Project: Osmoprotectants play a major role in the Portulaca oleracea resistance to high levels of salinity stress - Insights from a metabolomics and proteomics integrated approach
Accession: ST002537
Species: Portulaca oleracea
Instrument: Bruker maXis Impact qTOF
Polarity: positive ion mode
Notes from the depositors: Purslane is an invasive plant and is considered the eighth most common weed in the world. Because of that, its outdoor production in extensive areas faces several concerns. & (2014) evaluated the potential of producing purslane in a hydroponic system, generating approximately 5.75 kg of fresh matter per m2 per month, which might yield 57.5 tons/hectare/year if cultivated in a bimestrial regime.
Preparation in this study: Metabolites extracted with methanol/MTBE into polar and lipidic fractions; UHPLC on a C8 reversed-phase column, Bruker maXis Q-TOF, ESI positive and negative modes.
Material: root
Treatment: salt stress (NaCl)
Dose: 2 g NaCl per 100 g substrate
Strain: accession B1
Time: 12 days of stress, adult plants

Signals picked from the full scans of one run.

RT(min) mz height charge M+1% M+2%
16.19 524.5 1.2e3 - - -
16.20 725.0 2.4e3 - - -
16.21 256.3 2.6e3 - - -
16.21 144.0 1.8e3 - - -
16.23 485.4 1.2e3 - - -
16.23 441.3 1.9e3 - - -
16.23 452.4 1.5e3 - - -
16.24 752.0 1.8e3 - - -
16.24 429.3 1.1e3 - - -
16.25 523.6 1.2e3 - - -
16.25 363.3 1.7e3 - - -
16.25 591.4 1.7e3 - - -
16.26 723.0 2.3e3 - - -
16.27 694.0 2.4e3 - - -
16.27 385.3 1.7e3 - - -
16.28 547.4 1.4e3 - - -
16.28 393.3 1.9e3 - - -
16.29 664.5 1.3e3 - - -
16.29 781.1 1.1e3 - - -
16.29 696.5 2.6e3 - - -
16.29 347.3 1.4e3 - - -
16.30 283.2 1.5e3 - - -
16.30 694.5 1.4e3 - - -
16.31 415.3 1.4e3 - - -
16.31 371.3 2.5e3 - - -
16.31 160.0 1.8e3 - - -
16.31 483.4 1.7e3 - - -
16.32 728.6 1.9e3 - - -
16.33 658.5 1.4e3 - - -
16.33 488.4 1.1e3 - - -
16.34 289.1 1.3e3 - - -
16.34 363.3 1.3e3 - - -
16.35 158.2 1.7e3 - - -
16.35 162.0 1.2e3 - - -
16.36 247.2 2.4e3 - - -
16.36 304.3 2.0e3 - - -
16.37 301.1 1.4e3 - - -
16.37 245.1 1.4e3 - - -
16.38 684.6 2.5e3 - - -
16.38 96.0 1.7e3 - - -
16.39 754.5 1.6e3 - - -
16.40 91.0 1.8e3 - - -
16.40 279.2 1.3e3 - - -
16.40 147.0 1.9e3 - - -
16.40 665.0 1.2e3 - - -
16.42 385.3 1.7e3 - - -
16.44 353.3 1.9e3 - - -
16.44 113.1 1.2e3 - - -
16.45 640.5 1.9e3 - - -
16.45 162.0 1.3e3 - - -
16.46 160.0 1.2e3 - - -
16.46 429.2 2.6e3 - - -
16.46 279.2 1.5e3 - - -
16.47 531.4 1.3e3 - - -
16.47 391.3 1.4e3 - - -
16.47 325.3 1.2e3 - - -
16.48 96.0 1.5e3 - - -
16.49 283.3 1.4e3 - - -
16.52 383.3 1.5e3 - - -
16.52 457.3 2.7e3 - - -
16.52 596.5 2.2e3 - - -
16.52 438.4 1.4e3 - - -
16.52 551.6 1.2e3 - - -
16.55 413.3 2.4e3 - - -
16.55 162.0 1.5e3 - - -
16.55 129.1 1.4e3 - - -
16.56 241.2 2.0e3 - - -
16.57 144.0 1.4e3 - - -
16.57 283.2 1.3e3 - - -
16.57 239.1 1.9e3 - - -
16.57 391.3 1.5e3 - - -
16.58 752.0 1.5e3 - - -
16.59 496.4 2.0e3 - - -
16.59 259.2 2.4e3 - - -
16.59 160.0 1.4e3 - - -
16.60 195.1 2.6e3 - - -
16.60 610.2 1.6e3 - - -
16.60 325.3 1.4e3 - - -
16.60 385.3 1.3e3 - - -
16.60 663.5 1.5e3 - - -
16.61 552.5 1.6e3 - - -
16.61 754.0 2.2e3 - - -
16.61 452.4 1.5e3 - - -
16.61 547.2 1.4e3 - - -
16.62 751.5 2.3e3 - - -
16.62 88.1 2.0e3 - - -
16.62 333.3 1.2e3 - - -
16.62 557.4 1.7e3 - - -
16.63 665.5 1.3e3 - - -
16.65 96.0 1.3e3 - - -
16.65 469.4 1.6e3 - - -
16.65 341.3 1.6e3 - - -
16.65 158.2 1.4e3 - - -
16.66 88.1 2.3e3 - - -
16.66 224.1 1.5e3 - - -
16.67 513.4 2.4e3 - - -
16.68 147.0 1.9e3 - - -
16.69 193.0 1.2e3 - - -
16.69 665.0 2.7e3 - - -
16.69 469.4 1.4e3 - - -
16.70 435.3 2.5e3 - - -
16.70 88.1 2.3e3 - - -
16.70 496.3 1.7e3 - - -
16.70 211.0 1.4e3 - - -
16.70 473.2 1.8e3 - - -
16.70 511.2 1.4e3 - - -
16.70 663.5 1.3e3 - - -
16.71 194.1 1.2e3 - - -
16.72 150.1 1.6e3 - - -
16.72 425.4 1.5e3 - - -
16.74 754.5 1.6e3 - - -
16.74 487.4 1.6e3 - - -
16.74 610.1 1.5e3 - - -
16.74 752.0 1.6e3 - - -
16.74 438.4 1.5e3 - - -
16.74 403.1 1.2e3 - - -
16.75 88.1 2.1e3 - - -
16.77 665.5 1.5e3 - - -
16.77 372.2 1.1e3 - - -
16.77 409.3 1.3e3 - - -
16.78 607.4 1.3e3 - - -
16.79 88.1 1.9e3 - - -
16.79 96.0 1.4e3 - - -
16.80 609.4 2.5e3 - - -
16.80 367.1 1.3e3 - - -
16.80 338.3 1.3e3 - - -
16.80 611.4 1.5e3 - - -
16.80 289.1 1.4e3 - - -
16.80 669.4 1.3e3 - - -
16.81 158.2 1.0e3 - - -
16.82 99.5 1.4e3 - - -
16.82 383.2 1.2e3 - - -
16.83 88.1 2.0e3 - - -
16.83 403.1 1.4e3 - - -
16.84 668.0 1.6e3 - - -
16.84 113.1 1.5e3 - - -
16.84 607.4 1.2e3 - - -
16.84 377.3 1.3e3 - - -
16.85 301.1 1.5e3 - - -
16.86 539.3 1.7e3 - - -
16.86 323.1 1.6e3 - - -
16.86 149.0 1.5e3 - - -
16.87 611.4 1.9e3 - - -
16.87 663.5 1.3e3 - - -
16.88 250.2 2.1e3 - - -
16.88 113.1 1.6e3 - - -
16.89 485.3 1.2e3 - - -
16.89 584.5 1.7e3 - - -
16.89 610.0 1.6e3 - - -
16.90 496.4 2.1e3 - - -
16.90 150.1 1.6e3 - - -
16.90 458.4 1.4e3 - - -
16.90 194.1 1.6e3 - - -
16.91 754.5 1.3e3 - - -
16.92 540.4 1.7e3 - - -
16.92 482.4 1.4e3 - - -
16.93 452.4 1.5e3 - - -
16.93 383.1 1.4e3 - - -
16.94 391.3 2.2e3 - - -
16.94 385.2 1.3e3 - - -
16.94 501.4 1.9e3 - - -
16.95 97.0 1.6e3 - - -
16.95 610.2 1.9e3 - - -
16.95 469.3 1.7e3 - - -
16.96 88.1 2.5e3 - - -
16.96 752.0 1.7e3 - - -
16.97 282.3 1.3e3 - - -
16.99 551.6 1.4e3 - - -
17.00 339.3 1.8e3 - - -
17.00 122.1 1.3e3 - - -
17.01 100.1 1.7e3 - - -
17.02 179.1 2.0e3 - - -
17.02 367.1 2.0e3 - - -
17.02 623.9 1.5e3 - - -
17.02 372.2 1.5e3 - - -
17.03 469.3 2.1e3 - - -
17.03 487.4 1.9e3 - - -
17.03 669.4 1.7e3 - - -
17.03 341.3 1.6e3 - - -
17.03 108.0 1.6e3 - - -
17.03 305.2 2.3e3 - - -
17.03 611.4 2.0e3 - - -
17.03 754.5 1.5e3 - - -
17.03 610.1 1.2e3 - - -
17.04 669.9 1.8e3 - - -
17.04 81.0 1.7e3 - - -
17.05 349.2 2.2e3 - - -
17.05 524.3 2.7e3 - - -
17.06 611.9 1.9e3 - - -
17.06 783.0 1.4e3 - - -
17.06 311.1 2.3e3 - - -
17.06 524.8 2.3e3 - - -
17.06 494.6 1.6e3 - - -
17.07 172.1 1.6e3 - - -
17.07 626.4 1.6e3 - - -
17.07 294.9 2.3e3 - - -
17.07 507.1 1.8e3 - - -
17.07 430.9 1.6e3 - - -
17.07 631.4 1.2e3 - - -
17.08 521.8 2.0e3 - - -
17.08 446.9 2.6e3 - - -
17.08 232.9 2.5e3 - - -
17.08 244.9 1.7e3 - - -
17.08 393.3 1.7e3 - - -
17.08 523.1 1.6e3 - - -
17.09 754.0 1.2e3 - - -
17.09 557.1 1.1e3 - - -
17.10 327.1 2.0e3 - - -
17.10 261.1 2.0e3 - - -
17.10 665.0 1.3e3 - - -
17.10 393.3 1.7e3 - - -
17.11 96.9 1.2e3 - - -
17.11 311.0 2.1e3 - - -
17.11 113.1 1.9e3 - - -
17.11 530.8 1.5e3 - - -
17.11 647.4 1.5e3 - - -
17.11 83.1 1.1e3 - - -
17.12 409.3 1.6e3 - - -
17.12 122.1 1.5e3 - - -
17.12 304.3 1.6e3 - - -
17.13 546.8 1.9e3 - - -
17.13 343.1 1.6e3 - - -
17.14 232.1 1.9e3 - - -
17.14 250.9 1.8e3 - - -
17.14 409.2 1.5e3 - - -
17.14 150.1 1.4e3 - - -
17.14 104.1 1.2e3 - - -
17.15 325.2 2.4e3 - - -
17.15 551.6 1.6e3 - - -
17.15 562.8 1.5e3 - - -
17.15 603.4 1.5e3 - - -
17.16 266.8 2.3e3 - - -
17.16 663.8 1.3e3 - - -
17.16 276.9 2.6e3 - - -
17.16 426.8 2.6e3 - - -
17.16 195.1 2.4e3 - - -
17.16 409.2 1.8e3 - - -
17.16 610.2 1.8e3 - - -
17.16 783.5 1.2e3 - - -
17.17 206.9 2.7e3 - - -
17.17 113.0 2.5e3 - - -
17.17 290.8 2.2e3 - - -
17.17 222.8 2.0e3 - - -
17.17 277.1 1.2e3 - - -
17.17 526.4 1.6e3 - - -
17.18 717.5 1.6e3 - - -
17.18 485.3 2.1e3 - - -
17.18 751.5 1.5e3 - - -
17.18 96.9 1.4e3 - - -
17.20 265.1 2.4e3 - - -
17.20 673.4 1.7e3 - - -
17.20 781.1 1.5e3 - - -
17.20 652.5 2.6e3 - - -
17.20 665.0 1.8e3 - - -
17.20 780.6 1.8e3 - - -
17.20 740.6 1.6e3 - - -
17.20 482.4 1.5e3 - - -
17.20 453.2 1.4e3 - - -
17.20 389.1 1.3e3 - - -
17.21 246.1 2.4e3 - - -
17.21 128.1 2.4e3 - - -
17.21 608.5 1.5e3 - - -
17.22 449.8 2.7e3 - - -
17.22 169.2 2.5e3 - - -
17.22 304.9 2.6e3 - - -
17.22 135.9 2.6e3 - - -
17.22 283.9 2.5e3 - - -
17.22 244.9 2.2e3 - - -
17.22 531.9 2.2e3 - - -
17.22 297.9 2.0e3 - - -
17.22 212.2 1.9e3 - - -
17.22 135.0 1.5e3 - - -
17.23 295.9 2.5e3 - - -
17.23 120.0 2.5e3 - - -
17.23 222.1 2.4e3 - - -
17.23 286.9 2.2e3 - - -
17.23 161.0 2.1e3 - - -
17.23 313.9 2.0e3 - - -
17.23 273.9 1.8e3 - - -
17.23 265.9 1.8e3 - - -
17.23 104.0 2.6e3 - - -
17.23 121.0 2.3e3 - - -
17.23 102.9 2.3e3 - - -
17.23 108.0 2.1e3 - - -
17.23 118.5 1.5e3 - - -
17.24 289.9 2.4e3 - - -
17.24 188.0 2.4e3 - - -
17.24 331.9 2.0e3 - - -
17.24 92.5 1.7e3 - - -
17.24 80.5 1.6e3 - - -
17.25 116.5 2.6e3 - - -
17.25 197.0 2.5e3 - - -
17.25 138.0 2.1e3 - - -
17.25 107.5 2.0e3 - - -
17.25 299.9 1.9e3 - - -
17.25 105.5 1.8e3 - - -
17.25 174.0 1.8e3 - - -
17.25 435.8 1.7e3 - - -
17.25 453.8 1.5e3 - - -
17.25 266.9 1.5e3 - - -
17.26 277.9 1.6e3 - - -
17.26 115.5 1.5e3 - - -
17.26 336.9 1.3e3 - - -
17.26 159.9 2.1e3 - - -
17.26 276.9 2.0e3 - - -
17.26 278.9 1.5e3 - - -
17.26 336.9 1.3e3 - - -
17.28 253.0 1.6e3 - - -
17.28 153.0 1.3e3 - - -
17.28 259.9 1.4e3 - - -
17.30 300.9 2.1e3 - - -
17.30 158.0 2.6e3 - - -
17.31 112.0 2.4e3 - - -
17.31 167.0 1.3e3 - - -
17.32 271.9 1.6e3 - - -
17.32 151.9 1.4e3 - - -
17.32 123.0 2.6e3 - - -
17.32 200.0 2.5e3 - - -
17.32 204.0 1.9e3 - - -
17.32 258.9 1.8e3 - - -
17.32 204.0 1.6e3 - - -
17.33 121.1 2.3e3 - - -
17.33 282.9 2.0e3 - - -
17.33 109.0 1.4e3 - - -
17.34 115.0 1.6e3 - - -
17.34 228.0 1.3e3 - - -
17.35 112.0 2.0e3 - - -
17.35 190.0 1.6e3 - - -
17.35 471.8 1.4e3 - - -
17.36 94.0 2.7e3 - - -
17.36 103.0 1.6e3 - - -
17.37 202.0 1.8e3 - - -
17.37 145.5 1.3e3 - - -
17.37 338.0 2.6e3 - - -
17.37 77.0 2.2e3 - - -
17.37 426.8 2.0e3 - - -
17.37 323.9 1.6e3 - - -
17.37 231.9 1.2e3 - - -
17.38 161.0 2.0e3 - - -
17.38 258.9 1.9e3 - - -
17.38 512.8 1.6e3 - - -
17.39 275.9 2.1e3 - - -
17.39 112.0 1.9e3 - - -
17.39 81.5 1.4e3 - - -
17.40 134.0 1.6e3 - - -
17.40 453.8 1.1e3 - - -
17.40 184.0 2.4e3 - - -
17.42 271.8 1.4e3 - - -
17.42 151.9 2.7e3 - - -
17.42 167.0 2.4e3 - - -
17.42 191.0 1.7e3 - - -
17.42 313.9 1.6e3 - - -
17.42 326.9 1.5e3 - - -
17.42 150.9 1.4e3 - - -
17.43 190.0 2.3e3 - - -
17.44 148.9 2.7e3 - - -
17.46 293.9 1.6e3 - - -
17.47 179.0 2.2e3 - - -
17.47 119.0 1.4e3 - - -
17.47 275.9 1.7e3 - - -
17.48 177.0 2.5e3 - - -
17.48 213.9 1.8e3 - - -
17.48 130.0 1.1e3 - - -
17.50 196.0 2.5e3 - - -
17.50 231.9 2.4e3 - - -
17.50 113.0 1.4e3 - - -
17.50 149.0 1.4e3 - - -
17.50 96.5 1.8e3 - - -
17.52 161.0 2.1e3 - - -
17.52 149.0 1.5e3 - - -
17.53 471.8 1.4e3 - - -
17.54 280.9 1.9e3 - - -
17.55 305.9 2.6e3 - - -
17.55 157.0 1.6e3 - - -
17.55 246.9 1.9e3 - - -
17.56 426.8 2.1e3 - - -
17.56 149.0 1.5e3 - - -
17.57 179.0 1.8e3 - - -
17.57 287.9 2.2e3 - - -
17.58 119.0 1.8e3 - - -
17.58 173.0 1.3e3 - - -
17.60 200.0 1.7e3 - - -
17.60 116.0 1.4e3 - - -
17.61 264.9 2.5e3 - - -
17.61 408.8 1.4e3 - - -
17.62 338.0 2.7e3 - - -
17.62 104.5 2.2e3 - - -
17.62 194.1 2.0e3 - - -
17.62 103.0 1.5e3 - - -
17.62 176.0 2.5e3 - - -
17.63 471.8 1.4e3 - - -
17.64 115.0 1.7e3 - - -
17.64 202.0 1.5e3 - - -
17.66 149.0 1.2e3 - - -
17.66 183.0 2.6e3 - - -
17.66 103.1 1.5e3 - - -
17.67 130.0 1.3e3 - - -
17.67 174.0 2.6e3 - - -
17.68 161.0 1.3e3 - - -
17.69 161.0 1.9e3 - - -
